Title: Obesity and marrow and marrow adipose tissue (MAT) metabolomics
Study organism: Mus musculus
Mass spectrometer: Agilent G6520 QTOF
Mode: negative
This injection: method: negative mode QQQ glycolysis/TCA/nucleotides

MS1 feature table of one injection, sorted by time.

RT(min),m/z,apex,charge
4.58,198.957,8.8e2,-
4.60,366.890,1.8e3,-
4.60,317.118,1.0e3,-
4.61,341.035,1.1e3,-
4.61,276.936,9.5e2,-
4.61,171.103,9.5e2,-
4.61,309.105,9.3e2,-
4.63,316.066,1.5e3,-
4.63,326.026,1.3e3,-
4.63,243.127,9.4e2,-
4.63,470.255,8.8e2,-
4.65,396.868,1.6e3,-
4.65,359.166,9.4e2,-
4.66,314.908,1.6e3,-
4.66,265.152,1.2e3,-
4.68,297.033,1.1e3,-
4.68,332.923,1.1e3,-
4.68,243.122,7.7e2,-
4.70,335.905,1.0e3,-
4.71,461.268,9.5e2,-
4.73,501.265,9.0e2,-
4.75,211.933,1.1e3,-
4.75,375.176,1.0e3,-
4.75,195.035,8.0e2,-
4.76,337.901,1.1e3,-
4.80,502.252,8.0e2,-
4.81,281.251,1.7e3,1
4.81,129.093,1.3e3,-
4.81,470.258,9.6e2,-
4.83,503.276,9.3e2,-
4.83,377.186,9.1e2,-
4.85,338.900,7.9e2,-
4.86,253.015,8.6e2,-
4.86,365.892,8.5e2,-
4.86,111.002,8.3e2,-
4.88,265.152,9.9e2,-
4.90,347.097,8.3e2,-
4.91,347.093,1.2e3,-
4.91,177.041,1.2e3,-
4.93,486.256,7.8e2,-
4.95,195.037,1.0e3,-
4.96,297.031,1.1e3,-
4.96,253.221,9.0e2,-
4.98,288.072,9.9e2,-
4.99,250.982,1.2e3,-
5.01,304.066,8.4e2,-
5.04,291.106,8.6e2,-
5.06,270.903,9.0e2,-
5.08,199.099,1.7e3,-
5.08,275.111,1.3e3,-
5.08,195.033,8.7e2,-
5.11,265.149,1.1e3,-
5.11,171.102,8.1e2,-
5.13,280.988,1.1e3,-
5.13,388.136,8.5e2,-
5.14,253.022,9.2e2,-
5.16,307.145,1.0e3,-
5.16,270.899,9.5e2,-
5.18,347.093,9.6e2,-
5.19,389.019,7.7e2,-
5.21,180.992,1.6e3,-
5.21,503.274,7.8e2,-
5.23,193.057,1.5e3,-
5.23,293.184,8.1e2,-
5.24,127.078,1.9e3,-
5.24,171.140,1.4e3,-
5.26,193.055,1.3e3,-
5.26,430.980,8.6e2,-
5.28,265.151,1.1e3,-
5.28,310.992,8.4e2,-
5.29,325.185,1.3e3,-
5.29,231.093,1.2e3,-
5.29,194.988,8.5e2,-
5.31,157.052,8.0e2,-
5.33,304.066,7.8e2,-
5.34,259.121,1.6e3,-
5.36,341.036,1.1e3,-
5.38,330.977,1.4e3,-
5.39,253.220,9.6e2,-
5.44,250.981,1.1e3,-
5.44,270.907,8.0e2,-
5.46,281.251,1.5e3,-
5.46,257.929,1.2e3,-
5.48,275.110,1.2e3,-
5.48,101.062,1.1e3,-
5.48,195.907,1.1e3,-
5.48,293.182,1.0e3,-
5.48,388.138,9.0e2,-
5.49,365.892,8.2e2,-
5.49,529.286,7.7e2,-
5.53,111.008,1.5e3,-
5.53,198.956,1.0e3,-
5.53,415.178,7.8e2,-
5.53,489.275,7.8e2,-
5.54,503.271,9.9e2,-
5.54,270.899,9.8e2,-
5.56,503.276,1.0e3,-
5.56,326.024,9.4e2,-
5.58,215.094,9.6e2,-
5.59,215.096,1.2e3,-
